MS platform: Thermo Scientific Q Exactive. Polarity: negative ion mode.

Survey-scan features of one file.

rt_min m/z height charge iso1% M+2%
1.22 329.249 1.3e6 1 30 -
1.22 641.572 1.2e6 1 45 -
1.22 365.267 1.1e6 - - -
1.22 148.028 1.0e6 - - -
1.22 220.073 7.1e5 - - -
1.22 307.264 4.9e5 - - -
1.23 255.233 4.1e7 1 17 1
1.23 303.233 7.5e6 1 21 -
1.23 281.249 4.4e6 1 20 -
1.23 279.233 4.1e6 1 19 -
1.23 585.510 2.9e6 1 39 -
1.23 301.217 2.5e6 1 21 -
1.23 299.026 2.1e6 - - -
1.23 337.236 9.0e5 - - -
1.23 269.249 4.9e5 - - -
1.23 305.249 4.5e5 - - -
1.23 360.200 3.7e5 - - -
1.23 322.185 3.3e6 1 16 -
1.23 297.243 1.9e6 1 17 -
1.23 235.170 1.2e6 - - -
1.23 299.259 1.2e6 1 17 -
1.23 554.346 9.9e5 1 25 -
1.23 269.212 9.5e5 1 18 -
1.23 582.377 8.4e5 1 27 -
1.23 320.169 6.2e5 - - -
1.23 451.214 6.2e5 - - -
1.23 602.346 5.7e5 1 27 -
1.23 299.202 4.8e5 - - -
1.23 330.175 4.2e5 - - -
1.23 241.039 3.8e5 - - -
1.23 301.016 3.7e5 - - -
1.24 282.153 2.1e6 1 15 -
1.24 293.176 2.0e6 1 17 -
1.24 271.228 7.9e5 - - -
1.24 242.176 6.8e5 - - -
1.24 141.071 5.3e5 - - -
1.24 258.153 4.6e5 - - -
1.24 273.134 4.5e5 - - -
1.24 195.139 3.9e5 - - -
1.24 213.150 3.7e5 - - -
1.24 280.138 3.5e5 - - -
1.25 172.991 2.1e6 - - -
1.25 242.122 1.3e6 - - -
1.25 244.138 1.0e6 1 11 -
1.25 160.935 8.2e5 - - -
1.25 217.108 4.8e5 - - -
1.25 291.145 4.5e5 - - -
1.26 277.129 6.1e5 - - -
1.26 243.124 4.4e5 - - -
1.27 141.070 8.9e5 - - -
1.27 161.082 3.9e5 - - -
1.27 245.103 3.8e5 - - -
1.28 217.003 7.8e6 1 6 1
1.28 83.025 6.4e6 1 3 -
1.28 123.902 3.2e6 - - -
1.28 125.900 1.3e6 - - -
1.28 259.119 1.1e6 - - -
1.28 125.899 8.5e5 - - -
1.28 215.092 7.0e5 1 12 -
1.28 234.976 6.1e5 - - -
1.28 177.077 5.6e5 - - -
1.28 174.992 5.2e5 - - -
1.28 233.103 4.8e5 - - -
1.28 128.035 4.7e5 - - -
1.28 171.066 4.3e5 - - -
1.28 179.038 3.7e5 - - -
1.29 201.025 2.6e6 1 7 14
1.29 223.020 2.0e6 1 6 -
1.29 145.051 1.3e6 1 7 -
1.29 87.009 1.2e6 - - -
1.29 158.939 1.2e6 - - -
1.29 159.066 9.6e5 - - -
1.29 299.006 7.8e5 - - -
1.29 187.098 6.7e5 - - -
1.29 143.021 6.6e5 - - -
1.29 155.874 6.2e5 - - -
1.29 146.908 5.4e5 - - -
1.29 231.087 4.9e5 - - -
1.29 127.897 4.9e5 - - -
1.29 137.025 4.4e5 - - -
1.29 92.975 4.2e5 - - -
1.29 175.061 4.2e5 - - -
1.29 305.023 4.1e5 - - -
1.29 129.019 4.1e5 - - -
1.30 140.963 8.1e5 - - -
1.30 280.061 7.3e5 - - -
1.30 165.019 5.2e5 - - -
1.30 147.947 4.3e5 - - -
1.30 201.077 4.3e5 - - -
1.30 456.182 3.8e5 - - -
1.31 248.023 2.2e6 1 9 -
1.31 217.976 1.2e6 - - -
1.31 110.976 8.9e5 - - -
1.31 203.092 3.6e5 - - -
1.32 476.060 4.2e5 - - -
1.33 165.041 1.5e6 - - -
1.34 105.989 1.5e6 - - -
1.34 119.035 1.4e6 - - -
1.34 146.966 9.8e5 - - -
1.34 99.926 7.9e5 - - -
1.34 80.917 7.2e5 - - -
1.34 78.919 6.3e5 - - -
1.34 143.916 6.2e5 - - -
1.34 454.188 3.9e5 - - -
1.34 202.091 3.8e5 - - -
1.34 98.025 3.7e5 - - -
1.35 248.997 6.1e5 - - -
1.35 98.949 4.2e5 - - -
1.35 93.035 3.6e5 - - -
1.37 365.246 1.9e6 1 20 35
1.37 393.278 1.5e6 1 20 29
1.37 138.020 1.2e6 - - -
1.39 136.863 8.2e5 - - -
1.40 134.866 8.4e5 - - -
1.40 140.964 6.3e5 - - -
1.41 197.808 3.8e7 - - -
1.41 195.811 3.1e7 - - -
1.41 155.866 3.6e6 - - -
1.41 193.816 1.9e6 - - -
1.41 198.808 8.9e5 - - -
1.41 141.071 5.2e5 - - -
1.42 199.805 1.8e7 1 2 22
1.42 153.869 5.5e6 - - -
1.42 172.842 1.9e6 - - -
1.42 174.839 1.9e6 - - -
1.42 167.837 9.8e5 - - -
1.42 169.834 9.1e5 - - -
1.42 154.869 6.6e5 - - -
1.42 176.836 5.8e5 - - -
1.42 157.863 5.5e5 - - -
1.43 132.868 3.1e6 - - -
1.43 98.967 8.5e5 - - -
1.43 196.811 6.9e5 - - -
1.43 209.949 4.6e5 1 13 14
1.43 156.866 4.0e5 - - -
1.44 182.930 1.0e6 1 13 39
1.44 132.900 9.4e5 - - -
1.44 171.832 3.8e5 - - -
1.44 197.720 3.6e5 - - -
1.45 134.895 1.7e7 - - -
1.45 160.842 7.0e6 1 3 101
1.45 164.836 2.2e6 1 7 22
1.45 158.847 4.6e5 - - -
1.46 136.892 5.4e6 - - -
1.46 96.970 2.1e6 - - -
1.46 135.895 2.0e6 1 5 34
1.46 155.911 8.4e5 1 12 71
1.46 447.044 5.1e5 - - -
1.46 164.838 4.0e5 - - -
1.46 116.973 1.4e6 - - -
1.46 164.839 1.4e6 - - -
1.46 225.026 3.5e5 - - -
1.47 118.970 5.1e5 - - -
1.47 128.999 4.2e5 - - -
1.47 192.959 3.6e5 - - -
1.61 198.954 3.8e5 - - -
1.86 255.822 7.7e5 - - -
1.86 257.819 7.3e5 - - -
1.90 86.000 2.7e6 - - -
1.90 311.169 4.8e5 1 16 9
1.91 255.233 2.6e6 1 16 -
1.91 283.264 1.9e6 1 19 -
1.91 160.936 4.9e5 - - -
1.92 293.176 1.9e6 1 16 -
1.92 332.059 1.1e6 1 11 35
1.92 554.346 8.5e5 1 27 -
1.92 582.378 5.8e5 1 28 -
1.92 602.346 4.4e5 1 35 -
1.92 241.012 4.0e5 - - -
1.93 134.895 4.0e6 - - -
1.93 248.998 3.9e6 1 10 4
1.93 83.025 3.7e6 1 3 -
1.93 136.892 1.2e6 - - -
1.93 514.284 1.1e6 1 25 -
1.93 96.970 7.1e5 - - -
1.93 530.302 5.8e5 1 24 27
1.93 135.895 4.9e5 - - -
1.93 558.333 4.2e5 1 22 26
1.95 80.917 3.8e5 - - -
1.95 162.842 3.8e5 - - -
1.95 164.839 3.7e5 - - -
2.03 217.003 6.7e5 - - -
2.04 155.911 6.2e5 1 14 79
2.05 155.002 7.9e5 1 2 -
2.05 123.902 6.5e5 - - -
2.05 182.930 4.9e5 1 12 45
2.05 201.025 3.7e5 1 6 14
2.06 174.964 4.0e5 - - -
2.46 140.976 1.8e6 - - -
2.46 142.973 1.8e6 - - -
2.46 70.946 1.6e6 - - -
2.46 195.976 1.5e6 - - -
2.46 72.943 1.4e6 - - -
2.46 197.973 7.2e5 - - -
2.46 144.970 5.7e5 - - -
2.46 89.970 5.3e5 - - -
2.47 193.979 1.1e6 - - -
2.47 87.973 7.1e5 - - -
2.53 92.928 1.9e6 - - -
2.54 94.925 1.3e6 - - -
2.56 124.991 8.4e5 1 3 5
2.56 100.023 6.6e5 1 4 -
2.56 144.012 5.6e5 1 6 5
2.57 174.964 4.8e5 - - -
2.58 198.954 3.9e5 - - -
2.59 116.973 1.6e6 1 2 34
2.60 132.013 9.7e5 1 4 5
2.60 164.839 3.6e5 - - -
2.61 155.911 1.4e6 1 12 84
2.61 96.970 1.3e6 - - -
2.61 168.067 6.2e5 1 8 -
2.61 98.967 5.6e5 - - -
2.62 134.895 5.8e6 - - -
2.62 182.930 3.3e6 1 12 44
2.62 160.842 3.2e6 1 2 99
2.62 209.949 2.7e6 1 13 13
2.62 142.999 2.7e6 1 6 -
2.62 226.996 2.1e6 1 7 33
2.62 136.892 1.8e6 - - -
2.62 208.986 1.7e6 1 6 34
2.62 164.836 1.0e6 - - -
2.62 254.080 8.6e5 1 9 30
2.62 135.895 6.7e5 1 5 32
2.62 226.012 5.7e5 1 7 35
2.62 189.040 4.9e5 1 5 -
2.62 173.009 4.5e5 1 9 -
2.63 155.866 8.0e5 - - -
2.64 83.025 4.6e6 - - -
2.64 153.869 1.2e6 - - -
2.66 197.808 8.9e6 1 2 48
2.66 195.811 7.1e6 - - -
2.66 201.802 9.3e5 - - -
2.66 193.816 4.5e5 - - -
2.66 389.291 4.0e5 1 22 -
2.73 126.905 3.5e5 - - -
2.81 103.040 1.2e6 1 5 -
2.82 89.024 5.3e6 1 4 1
2.87 134.865 2.0e6 - - -
2.87 126.905 4.1e5 - - -
2.88 132.868 2.1e6 - - -
2.88 105.017 8.0e5 - - -
2.88 189.040 4.8e5 1 8 -
2.89 136.863 5.4e5 - - -
2.89 104.021 4.1e5 - - -
2.90 201.025 5.5e5 1 13 -
2.91 217.003 1.1e6 1 6 -
2.92 141.017 2.3e7 - - -
2.92 156.991 6.2e5 - - -
2.94 218.103 9.5e6 1 9 1
2.95 254.982 3.3e6 1 7 4
2.95 281.099 8.5e5 1 9 -
2.95 246.075 3.5e5 1 13 -
2.96 164.072 1.4e7 1 10 -
2.96 147.045 5.1e5 1 9 -
2.97 203.083 2.3e6 1 12 -
2.97 146.966 1.3e6 - - -
2.98 112.986 1.3e6 - - -
2.99 119.035 8.0e5 1 5 -
3.04 160.061 6.3e5 1 7 -
3.06 130.051 6.7e5 1 5 -
3.06 79.957 3.6e5 - - -
3.08 116.035 4.0e5 - - -
3.10 128.035 3.8e6 1 5 -
3.10 79.957 6.2e5 - - -
3.10 146.046 5.3e5 1 6 -
3.11 237.091 1.4e7 1 8 4
3.11 121.030 3.6e6 1 8 -
3.11 165.019 3.1e6 1 8 3
3.11 187.072 8.9e5 1 7 21
3.11 187.097 5.4e5 1 10 -
3.11 305.045 4.5e5 1 12 -
3.11 216.099 4.4e5 1 11 -
3.11 231.099 4.1e5 1 11 28
3.11 362.106 4.0e5 1 9 -
3.12 124.007 2.8e7 1 0 4
3.12 115.004 1.6e6 - - -
3.12 159.030 9.4e5 1 7 -
3.12 125.011 6.1e5 - - -
3.13 129.019 1.5e6 1 6 -
3.13 85.029 4.2e5 - - -
3.13 173.082 4.0e5 1 11 -
3.15 152.986 1.8e6 1 3 4
3.15 119.976 1.3e6 1 2 5
3.15 130.135 6.0e5 - - -
3.16 224.023 6.3e6 1 6 4
3.16 159.066 6.3e5 - - -
3.17 134.895 6.5e5 - - -
3.18 145.014 1.3e7 1 6 1
3.18 101.024 3.0e6 1 4 -
3.18 94.981 9.6e5 - - -
3.18 205.072 6.3e5 1 8 -
3.18 253.086 3.5e5 1 13 -
3.19 140.035 3.7e5 - - -
3.19 143.071 3.6e5 1 10 43
3.22 130.087 4.9e7 1 7 -
3.22 131.035 3.8e5 - - -
3.27 130.040 6.4e5 - - -
3.28 283.264 9.0e5 1 18 -
3.28 311.169 5.0e5 - - -
3.28 325.184 3.6e5 1 18 -
3.29 155.002 2.3e6 - - -
3.29 255.233 1.5e6 - - -
3.29 126.905 6.9e5 - - -
3.29 130.040 5.7e5 - - -
3.30 130.135 5.5e5 - - -
3.31 161.045 6.3e5 - - -
3.33 212.090 5.9e5 - - -
3.39 128.072 4.3e5 - - -
3.39 157.123 3.5e5 - - -
3.40 130.040 4.8e5 - - -
3.44 130.135 5.2e5 - - -
3.46 130.040 5.3e5 - - -
3.47 73.029 5.5e5 1 3 -
3.49 130.136 3.8e5 - - -
3.52 130.135 4.7e5 - - -
3.53 148.044 1.8e6 1 5 5
3.55 130.040 4.4e5 1 8 -
3.55 116.929 3.9e5 - - -
3.57 130.135 4.2e5 - - -
3.78 182.988 7.0e5 - - -
3.78 124.052 3.8e5 - - -
3.83 123.964 4.2e5 - - -
3.85 271.004 8.7e5 - - -
3.86 125.011 9.2e5 - - -
3.87 124.007 4.3e7 1 0 4
3.87 79.957 9.3e5 - - -
3.87 249.022 6.5e5 1 4 8
3.87 206.010 4.6e5 - - -
3.88 180.067 3.6e6 1 11 -
3.91 124.052 5.2e5 - - -
3.92 122.976 4.5e5 - - -
3.94 167.010 3.8e5 - - -
3.97 123.963 3.7e5 - - -
4.24 160.935 4.0e5 - - -
4.30 79.957 3.9e5 - - -
4.33 225.015 7.0e5 - - -
4.35 104.021 5.7e5 - - -
4.37 105.017 1.3e6 - - -
4.40 126.905 6.5e5 - - -
4.41 119.017 7.5e5 1 4 -
4.41 123.963 4.0e5 - - -
4.42 179.038 4.4e5 1 8 -
4.42 208.985 4.3e5 - - -
4.43 116.072 3.0e7 1 6 1
4.43 119.976 3.4e6 - - -
4.43 79.957 7.6e5 - - -
4.43 124.052 4.5e5 - - -
4.44 134.866 4.0e5 - - -
4.46 125.899 5.0e5 - - -
4.51 146.966 1.7e6 - - -
4.53 146.908 3.6e5 - - -
4.58 126.905 4.3e5 - - -
4.72 237.091 5.9e5 - - -
4.81 180.924 5.5e5 - - -
4.97 126.905 4.1e5 - - -
5.07 126.905 4.9e5 - - -
5.13 74.024 1.5e6 - - -
5.14 185.076 9.0e6 1 0 1
5.14 125.900 3.1e6 - - -
5.14 184.073 3.9e5 - - -
5.15 379.145 3.9e6 - - -
5.15 245.097 3.3e6 - - -
5.15 118.041 1.5e6 - - -
5.15 123.049 1.0e6 - - -
5.15 378.149 9.1e5 - - -
5.15 105.038 8.9e5 - - -
5.16 92.034 2.3e6 - - -
5.17 167.066 1.1e6 - - -
5.18 248.072 6.8e6 - - -
5.18 125.900 3.6e6 1 1 20
5.18 136.863 7.5e5 - - -
5.20 221.053 5.0e6 - - -
5.20 134.866 3.2e6 - - -
5.20 132.868 3.1e6 - - -
5.20 223.050 1.7e6 - - -
5.20 149.055 7.6e5 - - -
5.20 116.973 4.9e5 - - -
5.21 86.000 1.8e6 - - -
5.22 123.902 4.7e6 1 3 -
5.23 141.071 3.7e5 - - -
5.25 140.964 3.8e5 - - -
5.27 105.990 1.8e6 - - -
5.38 140.963 4.0e5 1 5 -
5.42 223.020 6.2e5 - - -
5.43 201.025 1.3e6 1 13 -
5.43 136.863 6.1e5 - - -
5.43 141.071 4.0e5 1 5 -
5.45 140.964 3.6e5 - - -
5.48 155.874 6.1e5 - - -
5.50 117.019 1.1e6 - - -
5.50 87.009 6.2e5 - - -
5.50 145.051 5.9e5 - - -
5.51 217.003 2.6e6 - - -
5.52 281.108 3.1e6 1 11 -
5.52 126.905 8.2e5 - - -
5.52 251.097 4.2e5 - - -
5.53 263.097 1.4e7 1 12 4
5.53 147.068 3.3e6 1 7 -
5.53 233.087 1.7e6 1 9 -
5.53 147.947 1.2e6 1 4 40
